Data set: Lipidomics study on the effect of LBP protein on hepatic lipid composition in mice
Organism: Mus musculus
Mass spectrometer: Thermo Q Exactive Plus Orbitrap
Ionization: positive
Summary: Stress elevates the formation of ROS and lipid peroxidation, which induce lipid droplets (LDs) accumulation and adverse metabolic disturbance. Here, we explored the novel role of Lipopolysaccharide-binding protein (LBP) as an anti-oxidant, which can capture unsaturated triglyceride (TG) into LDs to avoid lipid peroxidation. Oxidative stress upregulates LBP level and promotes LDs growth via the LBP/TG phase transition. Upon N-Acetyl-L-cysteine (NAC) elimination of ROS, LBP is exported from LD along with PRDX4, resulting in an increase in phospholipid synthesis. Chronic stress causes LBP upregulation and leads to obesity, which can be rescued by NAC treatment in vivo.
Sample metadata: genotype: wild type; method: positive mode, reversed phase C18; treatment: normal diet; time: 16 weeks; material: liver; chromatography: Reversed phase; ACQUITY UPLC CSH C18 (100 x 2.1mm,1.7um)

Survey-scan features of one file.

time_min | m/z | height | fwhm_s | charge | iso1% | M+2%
16.71 | 261.0669 | 1.1e5 | 67 | - | - | -
16.71 | 253.2535 | 6.9e4 | 10 | - | - | -
16.73 | 239.2259 | 1.5e5 | 86 | - | - | -
16.75 | 764.5775 | 4.9e5 | 87 | 1 | 48 | -
16.75 | 556.4441 | 1.4e5 | 40 | - | - | -
16.77 | 1685.4698 | 9.1e5 | 5 | - | - | -
16.77 | 551.5057 | 8.9e5 | 7 | 1 | 44 | -
16.77 | 892.8353 | 6.2e5 | 6 | - | - | -
16.77 | 229.1446 | 3.7e5 | 464 | - | - | -
16.77 | 284.2958 | 2.1e5 | 60 | - | - | -
16.77 | 419.3173 | 2.1e5 | 65 | - | - | -
16.77 | 285.2072 | 2.0e5 | 240 | - | - | -
16.77 | 231.1237 | 1.8e5 | 67 | - | - | -
16.77 | 280.2645 | 1.5e5 | 62 | - | - | -
16.77 | 394.3539 | 1.5e5 | 17 | - | - | -
16.77 | 265.2536 | 1.3e5 | 25 | - | - | -
16.77 | 253.1808 | 1.2e5 | 73 | - | - | -
16.77 | 265.0045 | 1.1e5 | 98 | - | - | -
16.80 | 917.8398 | 8.3e5 | 5 | - | - | -
16.80 | 1660.4582 | 8.2e5 | 5 | - | - | -
16.80 | 577.5212 | 8.0e5 | 8 | 1 | 49 | -
16.80 | 218.9513 | 8.0e5 | 5 | - | - | -
16.80 | 212.1898 | 5.1e5 | 7 | - | - | -
16.80 | 225.4485 | 4.1e5 | 5 | - | - | -
16.80 | 603.5364 | 3.9e5 | 7 | - | - | -
16.80 | 212.1962 | 3.7e5 | 5 | - | - | -
16.80 | 212.4408 | 3.3e5 | 5 | - | - | -
16.80 | 283.1915 | 3.1e5 | 463 | - | - | -
16.80 | 979.8446 | 2.5e5 | 8 | - | - | -
16.80 | 546.4025 | 2.3e5 | 30 | - | - | -
16.80 | 269.2485 | 2.3e5 | 24 | - | - | -
16.80 | 438.3806 | 2.3e5 | 25 | - | - | -
16.80 | 212.4467 | 2.3e5 | 5 | - | - | -
16.80 | 392.2893 | 2.1e5 | 67 | - | - | -
16.80 | 223.1337 | 2.0e5 | 12 | - | - | -
16.80 | 325.2384 | 2.0e5 | 65 | - | - | -
16.80 | 283.2278 | 2.0e5 | 98 | - | - | -
16.80 | 265.1809 | 2.0e5 | 129 | - | - | -
16.80 | 237.2223 | 1.8e5 | 104 | - | - | -
16.80 | 325.2019 | 1.6e5 | 11 | - | - | -
16.80 | 424.3650 | 1.6e5 | 43 | - | - | -
16.80 | 629.5579 | 1.6e5 | 275 | - | - | -
16.80 | 614.5738 | 1.6e5 | 32 | - | - | -
16.80 | 344.2292 | 1.5e5 | 19 | - | - | -
16.80 | 399.3275 | 1.5e5 | 145 | - | - | -
16.80 | 302.3065 | 1.5e5 | 15 | - | - | -
16.80 | 331.2853 | 1.4e5 | 21 | - | - | -
16.80 | 432.2822 | 1.4e5 | 18 | - | - | -
16.80 | 221.1181 | 1.3e5 | 22 | - | - | -
16.80 | 436.3444 | 1.3e5 | 19 | - | - | -
16.80 | 228.2695 | 1.2e5 | 71 | - | - | -
16.80 | 270.2437 | 1.2e5 | 44 | - | - | -
16.80 | 207.1389 | 1.2e5 | 93 | - | - | -
16.80 | 530.4081 | 1.2e5 | 23 | - | - | -
16.80 | 251.1650 | 1.1e5 | 43 | - | - | -
16.80 | 287.2420 | 1.1e5 | 43 | - | - | -
16.80 | 279.1965 | 1.0e5 | 83 | - | - | -
16.80 | 381.3168 | 9.4e4 | 204 | - | - | -
16.80 | 544.4598 | 9.3e4 | 221 | - | - | -
16.82 | 301.5475 | 8.4e5 | 10 | - | - | -
16.82 | 937.7039 | 7.4e5 | 8 | 1 | 63 | 47
16.82 | 915.8152 | 7.0e5 | 5 | - | - | -
16.82 | 225.1973 | 6.3e5 | 5 | - | - | -
16.82 | 274.2751 | 6.2e5 | 227 | - | - | -
16.82 | 846.7573 | 5.7e5 | 5 | 1 | 52 | -
16.82 | 964.7209 | 5.3e5 | 5 | - | - | -
16.82 | 956.8654 | 5.2e5 | 5 | - | - | -
16.82 | 219.9326 | 4.7e5 | 7 | - | - | -
16.82 | 245.1395 | 3.9e5 | 159 | - | - | -
16.82 | 227.1287 | 3.4e5 | 67 | - | - | -
16.82 | 354.3378 | 3.3e5 | 32 | - | - | -
16.82 | 388.2553 | 3.3e5 | 8 | - | - | -
16.82 | 225.4548 | 3.0e5 | 5 | - | - | -
16.82 | 380.2153 | 2.8e5 | 26 | - | - | -
16.82 | 243.1600 | 2.7e5 | 8 | - | - | -
16.82 | 519.4108 | 2.3e5 | 38 | - | - | -
16.82 | 241.1809 | 2.3e5 | 15 | - | - | -
16.82 | 229.1087 | 1.9e5 | 47 | - | - | -
16.82 | 516.3922 | 1.9e5 | 29 | - | - | -
16.82 | 329.3256 | 1.8e5 | 25 | - | - | -
16.82 | 281.2122 | 1.8e5 | 109 | - | - | -
16.82 | 338.3428 | 1.7e5 | 80 | - | - | -
16.82 | 366.1997 | 1.7e5 | 32 | - | - | -
16.82 | 532.3862 | 1.7e5 | 14 | - | - | -
16.82 | 252.2048 | 1.7e5 | 60 | - | - | -
16.82 | 228.2331 | 1.7e5 | 49 | - | - | -
16.82 | 385.3379 | 1.6e5 | 11 | - | - | -
16.82 | 478.3912 | 1.6e5 | 18 | - | - | -
16.82 | 213.1494 | 1.5e5 | 39 | - | - | -
16.82 | 370.2963 | 1.5e5 | 19 | - | - | -
16.82 | 237.0840 | 1.4e5 | 46 | - | - | -
16.82 | 225.1495 | 1.3e5 | 21 | - | - | -
16.84 | 365.1069 | 4.9e5 | 133 | 1 | 25 | -
16.84 | 217.1959 | 2.5e5 | 11 | - | - | -
16.84 | 213.1130 | 2.2e5 | 35 | - | - | -
16.84 | 211.1337 | 2.2e5 | 16 | - | - | -
16.84 | 383.3185 | 1.9e5 | 57 | - | - | -
16.84 | 245.2273 | 1.8e5 | 42 | - | - | -
16.84 | 202.1081 | 1.5e5 | 8 | - | - | -
16.84 | 328.2484 | 1.4e5 | 64 | - | - | -
16.84 | 323.2228 | 1.4e5 | 42 | - | - | -
16.84 | 373.2964 | 1.3e5 | 87 | - | - | -
16.84 | 261.2224 | 1.3e5 | 79 | - | - | -
16.84 | 209.1546 | 1.2e5 | 232 | - | - | -
16.84 | 228.1968 | 1.2e5 | 23 | - | - | -
16.84 | 235.1338 | 1.1e5 | 19 | - | - | -
16.84 | 614.1843 | 1.1e5 | 15 | - | - | -
16.87 | 210.1346 | 1.4e5 | 126 | - | - | -
16.87 | 996.9003 | 1.2e5 | 10 | - | - | -
16.89 | 345.9403 | 8.3e4 | 10 | - | - | -
16.89 | 505.3949 | 6.2e4 | 8 | - | - | -
16.91 | 1600.4468 | 7.6e5 | 6 | 1 | 112 | 97
16.91 | 774.8822 | 6.8e5 | 6 | 1 | 59 | -
16.91 | 1614.4606 | 4.6e5 | 6 | 1 | 108 | -
16.91 | 978.8524 | 1.6e5 | 8 | - | - | -
16.91 | 277.9113 | 1.5e5 | 10 | - | - | -
16.91 | 239.2258 | 1.4e5 | 11 | - | - | -
16.91 | 385.2960 | 8.7e4 | 10 | - | - | -
16.91 | 393.1022 | 6.9e4 | 10 | - | - | -
16.91 | 387.3275 | 6.6e4 | 8 | - | - | -
16.91 | 207.1753 | 6.0e4 | 7 | - | - | -
16.93 | 953.8394 | 6.3e5 | 11 | - | - | -
16.93 | 947.7509 | 2.8e5 | 10 | 1 | 66 | -
16.93 | 317.1460 | 2.0e5 | 58 | - | - | -
16.93 | 983.8076 | 1.3e5 | 8 | - | - | -
16.93 | 556.4437 | 1.1e5 | 10 | - | - | -
16.93 | 221.1546 | 9.0e4 | 10 | - | - | -
16.93 | 232.1173 | 9.0e4 | 10 | - | - | -
16.93 | 267.1601 | 8.7e4 | 10 | - | - | -
16.93 | 278.8943 | 8.6e4 | 8 | - | - | -
16.93 | 226.1810 | 7.4e4 | 7 | - | - | -
16.93 | 360.9920 | 6.6e4 | 7 | - | - | -
16.96 | 957.7921 | 5.0e5 | 10 | 1 | 67 | 23
16.96 | 914.8211 | 4.2e5 | 7 | - | - | -
16.96 | 311.1275 | 2.5e5 | 93 | - | - | -
16.96 | 919.7765 | 2.5e5 | 6 | - | - | -
16.96 | 909.7349 | 2.4e5 | 6 | - | - | -
16.96 | 685.4387 | 9.6e4 | 8 | - | - | -
16.96 | 973.7661 | 9.0e4 | 6 | - | - | -
16.96 | 455.3902 | 8.1e4 | 10 | - | - | -
16.96 | 239.1286 | 7.5e4 | 10 | - | - | -
16.96 | 327.2906 | 7.2e4 | 6 | - | - | -
16.96 | 373.3117 | 6.9e4 | 8 | - | - | -
16.96 | 296.2597 | 6.3e4 | 7 | - | - | -
16.98 | 413.2679 | 2.1e5 | 11 | - | - | -
16.98 | 369.3530 | 1.3e5 | 6 | - | - | -
16.98 | 329.2336 | 9.8e4 | 10 | - | - | -
16.98 | 335.8699 | 7.6e4 | 10 | - | - | -
16.98 | 312.2541 | 7.4e4 | 8 | - | - | -
17.00 | 345.8990 | 1.2e5 | 10 | - | - | -
17.00 | 687.2054 | 8.7e4 | 10 | - | - | -
17.00 | 209.1181 | 8.3e4 | 10 | - | - | -
17.00 | 357.3014 | 8.1e4 | 8 | - | - | -
17.00 | 218.9207 | 6.9e4 | 8 | - | - | -
17.03 | 827.7149 | 1.0e6 | 4 | 1 | 60 | -
17.03 | 281.2487 | 3.0e5 | 307 | - | - | -
17.05 | 923.7460 | 9.2e5 | 9 | - | - | -
17.05 | 918.8532 | 7.7e5 | 9 | 1 | 72 | -
17.05 | 949.7511 | 5.6e5 | 9 | - | - | -
17.07 | 1740.5297 | 9.5e5 | 7 | - | - | -
17.07 | 986.9154 | 8.4e5 | 8 | 1 | 65 | -
17.07 | 972.8988 | 7.3e5 | 12 | - | - | -
17.07 | 956.8629 | 3.9e5 | 12 | - | - | -
17.07 | 207.6801 | 2.7e5 | 6 | - | - | -
17.09 | 328.3220 | 8.4e5 | 13 | - | - | -
17.09 | 482.4072 | 7.5e5 | 8 | - | - | -
17.09 | 341.2335 | 4.9e5 | 9 | - | - | -
17.09 | 311.2592 | 4.8e5 | 324 | - | - | -
17.09 | 572.4909 | 3.9e5 | 9 | - | - | -
17.09 | 342.3098 | 3.8e5 | 9 | - | - | -
17.09 | 294.1499 | 3.7e5 | 9 | - | - | -
17.11 | 887.6878 | 8.2e5 | 6 | - | - | -
17.11 | 954.8507 | 8.1e5 | 17 | - | - | -
17.11 | 518.4074 | 7.7e5 | 64 | - | - | -
17.11 | 575.5061 | 4.8e5 | 6 | - | - | -
17.11 | 980.8612 | 3.9e5 | 9 | - | - | -
17.11 | 242.1214 | 3.9e5 | 9 | - | - | -
17.11 | 253.2172 | 3.6e5 | 81 | - | - | -
17.11 | 207.4293 | 3.5e5 | 6 | - | - | -
17.16 | 933.7894 | 7.1e5 | 13 | 1 | 64 | -
17.16 | 810.7584 | 6.7e5 | 5 | 1 | 50 | -
17.16 | 815.7129 | 3.3e5 | 5 | - | - | -
17.18 | 750.5617 | 3.0e5 | 10 | 1 | 57 | -
17.18 | 226.9525 | 2.9e5 | 10 | - | - | -
17.18 | 331.1617 | 2.5e5 | 11 | - | - | -
17.18 | 959.8079 | 2.3e5 | 7 | 1 | 70 | -
17.18 | 311.1274 | 2.2e5 | 10 | - | - | -
17.18 | 239.2258 | 1.9e5 | 8 | - | - | -
17.18 | 413.2681 | 1.6e5 | 8 | - | - | -
17.18 | 277.9112 | 1.4e5 | 8 | - | - | -
17.18 | 366.1998 | 1.3e5 | 8 | - | - | -
17.18 | 502.3762 | 1.1e5 | 8 | - | - | -
17.18 | 261.0669 | 1.1e5 | 10 | - | - | -
17.18 | 827.7155 | 1.0e5 | 7 | - | - | -
17.20 | 895.7771 | 9.3e5 | 6 | 1 | 66 | -
17.20 | 916.8363 | 4.6e5 | 7 | 1 | 71 | -
17.20 | 955.8547 | 3.9e5 | 7 | - | - | -
17.20 | 295.9577 | 2.3e5 | 10 | - | - | -
17.20 | 317.1459 | 2.2e5 | 10 | - | - | -
17.20 | 392.2892 | 1.9e5 | 10 | - | - | -
